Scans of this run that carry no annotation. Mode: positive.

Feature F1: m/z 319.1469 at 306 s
m/z 93.072 (40) 105.031 (121) 105.070 (40) 106.037 (37) 149.057 (124) 150.061 (124) 151.063 (70) 159.116 (39) 178.999 (75) 197.007 (41) 197.113 (159) 215.021 (105) 284.156 (40) 319.146 (999).

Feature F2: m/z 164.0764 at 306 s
m/z 77.039 (228) 84.959 (38) 95.048 (293) 105.034 (999) 106.035 (49).

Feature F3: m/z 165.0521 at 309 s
m/z 77.039 (136) 84.958 (85) 95.049 (153) 96.054 (47) 105.034 (799) 106.039 (111) 111.043 (61) 121.028 (999) 122.031 (127) 163.024 (69) 165.051 (142).

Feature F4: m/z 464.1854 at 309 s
m/z 89.059 (27) 105.033 (137) 125.095 (27) 149.021 (288) 149.057 (999) 150.062 (110) 189.109 (28) 193.082 (79) 227.126 (26) 233.074 (32) 241.140 (28) 245.134 (26) 411.229 (21) 461.244 (20).

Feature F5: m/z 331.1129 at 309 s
m/z 105.033 (255) 121.027 (618) 122.030 (41) 149.058 (999) 150.061 (103) 165.052 (600) 166.055 (44).

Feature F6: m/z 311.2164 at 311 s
m/z 91.054 (59) 105.032 (420) 105.069 (61) 107.086 (63) 119.083 (63) 121.100 (64) 125.094 (53) 133.100 (56) 149.058 (999) 149.095 (88) 163.071 (51) 215.018 (50) 237.096 (173) 309.194 (74).

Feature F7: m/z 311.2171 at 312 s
m/z 95.085 (65) 105.033 (548) 107.083 (81) 123.079 (73) 125.094 (66) 147.115 (66) 149.057 (999) 149.097 (96) 163.112 (77) 193.119 (68) 215.019 (79) 237.098 (134) 275.193 (84) 309.199 (131).

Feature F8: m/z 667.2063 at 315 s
m/z 169.099 (40) 227.136 (98) 335.178 (124) 335.213 (100) 337.100 (999) 338.103 (207) 353.095 (941) 353.222 (65) 354.099 (164) 369.189 (47) 429.184 (40) 489.206 (55) 549.226 (135) 609.244 (275).

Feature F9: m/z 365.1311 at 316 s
m/z 81.072 (56) 99.043 (53) 105.031 (179) 105.068 (53) 107.084 (71) 109.099 (59) 117.068 (53) 149.056 (124) 185.093 (64) 197.008 (68) 215.018 (129) 363.173 (60) 363.211 (79) 365.131 (999).

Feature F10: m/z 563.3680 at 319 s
m/z 125.094 (27) 171.097 (32) 189.108 (37) 227.124 (114) 228.128 (21) 245.134 (21) 261.107 (24) 323.180 (32) 337.098 (21) 373.181 (23) 397.216 (22) 415.228 (32) 561.329 (86) 563.368 (999).

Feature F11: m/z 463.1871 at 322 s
m/z 105.034 (19) 149.059 (29) 227.125 (13) 233.073 (61) 241.139 (18) 243.077 (20) 245.136 (13) 261.103 (25) 347.105 (214) 348.109 (57) 349.113 (13) 461.212 (25) 461.242 (36) 463.187 (999).

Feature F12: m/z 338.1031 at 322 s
m/z 105.034 (349) 105.068 (366) 109.102 (218) 133.099 (268) 149.060 (335) 151.074 (234) 151.110 (229) 193.120 (221) 197.010 (622) 215.021 (706) 336.215 (243) 338.105 (999).

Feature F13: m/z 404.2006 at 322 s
m/z 81.072 (72) 93.070 (301) 105.034 (116) 105.069 (999) 111.042 (116) 119.046 (65) 121.064 (832) 122.065 (127) 147.064 (97) 149.059 (212) 163.076 (67) 169.120 (68) 233.065 (72) 245.133 (68).

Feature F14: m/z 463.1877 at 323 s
m/z 125.094 (36) 135.114 (24) 149.059 (21) 199.129 (21) 217.140 (29) 227.122 (20) 243.080 (108) 255.156 (64) 273.164 (21) 347.103 (189) 348.106 (29) 425.246 (22) 461.248 (84) 463.186 (999).

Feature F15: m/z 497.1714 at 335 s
m/z 89.060 (48) 105.033 (57) 125.095 (56) 159.113 (47) 173.093 (54) 215.016 (47) 233.075 (73) 261.105 (366) 262.104 (54) 277.068 (65) 381.092 (95) 495.249 (82) 495.283 (143) 497.170 (999).

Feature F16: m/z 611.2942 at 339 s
m/z 125.093 (23) 197.074 (33) 211.091 (55) 213.105 (20) 227.124 (56) 337.096 (22) 399.067 (19) 415.224 (19) 423.193 (169) 424.196 (37) 437.207 (97) 438.215 (22) 609.318 (38) 611.294 (999).

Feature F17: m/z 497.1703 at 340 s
m/z 95.048 (12) 105.032 (13) 125.093 (17) 215.017 (13) 233.075 (176) 234.079 (17) 261.104 (115) 285.061 (16) 305.092 (21) 381.089 (173) 382.091 (32) 383.096 (11) 495.279 (20) 497.170 (999).

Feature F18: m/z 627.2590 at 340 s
m/z 213.108 (89) 227.124 (207) 263.078 (141) 301.089 (48) 439.156 (222) 453.174 (120) 457.168 (249) 458.169 (65) 542.004 (101) 624.024 (999) 624.302 (135) 625.029 (160) 625.306 (99) 627.260 (514).

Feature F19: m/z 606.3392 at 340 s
m/z 171.099 (176) 189.108 (205) 213.108 (209) 227.124 (655) 261.105 (280) 337.099 (196) 365.131 (999) 366.133 (334) 383.198 (251) 401.212 (376) 415.226 (212) 571.303 (185) 603.338 (197) 603.370 (214).

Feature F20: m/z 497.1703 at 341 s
m/z 149.057 (10) 157.078 (12) 233.074 (303) 234.077 (28) 261.107 (44) 277.064 (9) 285.057 (9) 305.094 (18) 375.135 (11) 381.089 (285) 382.091 (69) 383.097 (12) 495.251 (7) 497.171 (999).

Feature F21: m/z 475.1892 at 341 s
m/z 105.033 (125) 109.100 (22) 149.025 (77) 149.057 (999) 150.061 (90) 151.109 (24) 163.072 (66) 193.082 (44) 233.075 (26) 257.097 (30) 261.105 (52) 361.113 (28) 429.325 (63) 473.246 (80).

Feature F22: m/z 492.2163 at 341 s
m/z 105.033 (152) 147.080 (29) 149.023 (49) 149.057 (999) 150.061 (134) 163.074 (48) 193.082 (74) 233.074 (223) 277.064 (30) 333.136 (24) 381.087 (200) 489.276 (56).

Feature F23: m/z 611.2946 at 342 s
m/z 125.094 (87) 227.125 (107) 267.151 (162) 293.209 (81) 337.100 (140) 365.132 (110) 371.194 (91) 385.185 (98) 399.069 (123) 423.195 (151) 425.191 (95) 608.307 (119) 609.327 (258) 611.295 (999).

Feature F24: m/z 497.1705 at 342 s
m/z 105.031 (10) 129.049 (36) 157.081 (9) 233.074 (260) 234.077 (24) 261.106 (60) 277.062 (124) 278.068 (18) 305.093 (9) 375.136 (20) 381.088 (222) 382.091 (57) 495.284 (11) 497.171 (999).

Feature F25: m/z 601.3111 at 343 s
m/z 123.078 (318) 125.094 (232) 171.099 (157) 189.109 (369) 227.124 (951) 261.105 (253) 365.130 (999) 366.135 (170) 397.215 (221) 410.217 (174) 413.210 (473) 583.302 (208) 598.320 (976) 599.319 (472).

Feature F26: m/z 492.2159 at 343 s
m/z 105.032 (479) 129.049 (100) 149.020 (320) 149.057 (999) 150.060 (98) 163.072 (677) 193.081 (82) 233.075 (233) 261.106 (85) 277.062 (351) 375.135 (95) 381.087 (265) 489.271 (201) 490.254 (133).

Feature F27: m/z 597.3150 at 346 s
m/z 125.094 (40) 163.109 (41) 189.112 (51) 211.092 (65) 227.123 (123) 337.090 (39) 371.206 (52) 407.050 (50) 409.213 (236) 410.217 (44) 437.208 (70) 594.324 (58) 595.336 (415) 597.315 (999).

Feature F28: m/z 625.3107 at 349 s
m/z 393.964 (25) 437.207 (32) 455.980 (22) 475.986 (26) 477.981 (43) 539.998 (114) 541.000 (22) 558.008 (38) 622.020 (999) 623.023 (259) 625.310 (120).

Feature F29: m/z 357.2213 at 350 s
m/z 95.047 (65) 95.084 (103) 105.033 (691) 107.083 (80) 121.026 (999) 125.093 (100) 133.099 (54) 149.058 (84) 151.110 (68) 163.072 (792) 179.067 (548) 180.069 (58) 355.278 (94) 357.218 (93).

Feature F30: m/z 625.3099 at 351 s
m/z 393.964 (23) 437.208 (26) 455.980 (20) 475.986 (24) 477.981 (42) 539.997 (108) 541.000 (20) 558.009 (37) 622.019 (999) 623.023 (261) 625.310 (89).

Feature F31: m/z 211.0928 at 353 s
m/z 67.053 (24) 77.038 (59) 93.070 (23) 95.048 (129) 95.083 (27) 105.033 (999) 106.038 (49) 123.010 (24) 149.057 (439).

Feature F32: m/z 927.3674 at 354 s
m/z 305.185 (27) 365.206 (52) 366.206 (16) 425.227 (28) 426.230 (11) 613.279 (28) 687.286 (21) 747.311 (31) 807.329 (69) 808.329 (41) 867.350 (226) 868.352 (102) 869.354 (35) 927.370 (999).

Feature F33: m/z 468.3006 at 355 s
m/z 86.096 (42) 104.106 (204) 124.998 (77) 184.070 (999) 185.073 (53) 258.106 (26) 285.238 (50) 450.292 (40) 468.302 (139).

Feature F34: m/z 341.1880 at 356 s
m/z 105.033 (999) 105.070 (38) 106.035 (52) 119.083 (37) 133.100 (37) 137.095 (38) 149.056 (46) 149.095 (38) 163.073 (920) 164.078 (54) 215.021 (36) 269.131 (40) 285.126 (43) 341.188 (203).

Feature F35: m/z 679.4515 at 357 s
m/z 335.212 (50) 337.099 (329) 338.101 (62) 363.117 (40) 365.130 (712) 365.185 (26) 365.221 (46) 366.134 (166) 367.142 (25) 367.203 (184) 368.209 (39) 677.368 (36) 677.425 (41) 679.450 (999).

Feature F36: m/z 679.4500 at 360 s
m/z 149.058 (112) 227.123 (35) 283.023 (82) 337.100 (730) 338.103 (119) 365.130 (999) 365.190 (77) 365.224 (122) 366.133 (272) 367.144 (76) 367.204 (128) 635.188 (48) 677.432 (49) 679.450 (443).

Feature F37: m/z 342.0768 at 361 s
m/z 95.049 (60) 105.033 (999) 106.036 (78) 149.057 (628) 150.981 (192) 163.072 (147) 168.992 (84) 194.972 (49) 195.007 (113) 212.981 (153) 230.991 (54) 238.996 (169) 265.012 (52) 283.021 (236).

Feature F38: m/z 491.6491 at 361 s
m/z 105.032 (392) 149.057 (615) 150.061 (59) 184.070 (67) 197.009 (70) 215.019 (102) 267.050 (64) 285.060 (91) 334.091 (999) 335.094 (124) 371.075 (125) 389.084 (88) 475.099 (301) 476.103 (82).

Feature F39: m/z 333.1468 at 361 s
m/z 105.032 (299) 106.036 (24) 149.057 (999) 150.061 (109) 197.009 (33) 215.019 (46).

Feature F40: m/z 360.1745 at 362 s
m/z 105.032 (343) 106.035 (34) 107.083 (24) 109.100 (20) 127.110 (47) 149.057 (999) 150.060 (142) 163.072 (30) 201.144 (65) 217.140 (68) 343.243 (29).

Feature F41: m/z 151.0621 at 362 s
m/z 77.039 (276) 78.042 (26) 95.048 (330) 96.052 (36) 105.034 (999) 106.037 (161) 149.057 (176).

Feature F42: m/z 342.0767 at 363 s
m/z 95.048 (57) 105.033 (999) 106.035 (90) 149.057 (657) 150.061 (48) 150.981 (161) 163.073 (125) 168.991 (79) 195.007 (85) 212.981 (160) 230.990 (72) 238.995 (168) 265.008 (64) 283.022 (224).

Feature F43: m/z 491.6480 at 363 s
m/z 105.033 (410) 149.057 (620) 150.061 (64) 178.999 (40) 197.009 (72) 215.019 (103) 267.049 (63) 285.060 (84) 334.091 (999) 335.094 (127) 371.075 (127) 389.085 (92) 475.099 (294) 476.103 (80).

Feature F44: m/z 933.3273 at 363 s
m/z 469.040 (80) 619.216 (999) 620.219 (345) 621.217 (114) 622.218 (20) 637.226 (104) 638.228 (35).

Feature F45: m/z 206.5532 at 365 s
m/z 56.967 (31) 77.038 (122) 95.049 (170) 95.083 (33) 105.033 (999) 106.036 (107) 150.983 (110) 160.989 (221) 168.991 (38) 178.998 (397) 184.001 (51) 197.008 (778) 198.013 (42).

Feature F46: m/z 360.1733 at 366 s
m/z 105.032 (368) 106.035 (26) 149.057 (999) 150.060 (115) 163.073 (51).

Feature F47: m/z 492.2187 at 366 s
m/z 105.032 (453) 149.057 (687) 150.061 (69) 184.070 (93) 197.009 (55) 215.018 (104) 267.049 (53) 285.058 (88) 334.091 (999) 335.093 (101) 371.074 (121) 389.083 (101) 475.098 (268) 476.101 (82).

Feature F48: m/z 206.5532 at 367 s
m/z 77.039 (291) 84.960 (99) 91.055 (84) 95.049 (324) 105.034 (758) 106.035 (92) 117.002 (82) 150.984 (104) 160.989 (173) 168.991 (92) 178.998 (484) 197.008 (999).

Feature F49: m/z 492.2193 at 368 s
m/z 105.032 (419) 149.057 (660) 150.061 (71) 184.070 (147) 197.008 (79) 215.018 (108) 267.049 (79) 285.059 (89) 334.090 (999) 335.094 (104) 371.073 (124) 389.083 (97) 475.098 (275) 476.101 (73).

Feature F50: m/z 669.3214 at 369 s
m/z 149.056 (56) 337.100 (151) 338.103 (60) 353.073 (55) 353.192 (115) 355.209 (114) 371.204 (362) 372.208 (93) 373.220 (999) 374.223 (203) 389.217 (100) 391.230 (303) 667.301 (73) 669.318 (170).

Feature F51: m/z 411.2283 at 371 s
m/z 93.070 (51) 133.065 (61) 147.114 (44) 149.056 (120) 197.007 (40) 215.023 (42) 245.060 (37) 257.037 (37) 261.096 (37) 411.227 (999).

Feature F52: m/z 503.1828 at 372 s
m/z 99.041 (27) 105.032 (142) 149.057 (999) 150.060 (114) 193.082 (50) 282.079 (37) 337.120 (21) 361.266 (32).

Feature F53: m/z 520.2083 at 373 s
m/z 86.096 (31) 105.032 (51) 124.997 (32) 149.057 (460) 150.060 (54) 184.070 (999) 185.073 (66) 193.081 (30).

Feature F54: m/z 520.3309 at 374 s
m/z 86.096 (25) 105.032 (22) 124.997 (39) 149.057 (175) 150.060 (21) 184.070 (999) 185.073 (71).

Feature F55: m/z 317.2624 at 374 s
m/z 81.070 (29) 95.085 (37) 105.032 (385) 106.035 (31) 109.100 (27) 149.057 (999) 150.060 (107).

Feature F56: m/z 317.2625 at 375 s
m/z 95.084 (23) 105.032 (403) 106.036 (30) 149.057 (999) 150.060 (107).

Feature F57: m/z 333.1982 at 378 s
m/z 105.032 (314) 149.057 (999) 150.061 (114) 197.008 (46) 215.019 (66) 247.080 (48).

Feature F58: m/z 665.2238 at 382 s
m/z 337.098 (720) 338.102 (150) 351.114 (999) 352.117 (206) 353.120 (31).

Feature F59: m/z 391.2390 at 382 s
m/z 119.048 (76) 149.057 (196) 163.073 (261) 197.008 (54) 215.016 (66) 215.054 (71) 245.066 (58) 389.212 (67) 391.237 (999).

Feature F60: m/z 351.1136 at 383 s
m/z 105.032 (54) 119.048 (52) 121.099 (50) 133.098 (50) 149.057 (70) 151.110 (133) 165.123 (58) 205.118 (61) 249.217 (47) 275.144 (46) 277.215 (66) 312.183 (50) 349.189 (110) 351.115 (999).

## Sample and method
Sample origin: Homo sapiens
Mass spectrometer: maXis
Preparation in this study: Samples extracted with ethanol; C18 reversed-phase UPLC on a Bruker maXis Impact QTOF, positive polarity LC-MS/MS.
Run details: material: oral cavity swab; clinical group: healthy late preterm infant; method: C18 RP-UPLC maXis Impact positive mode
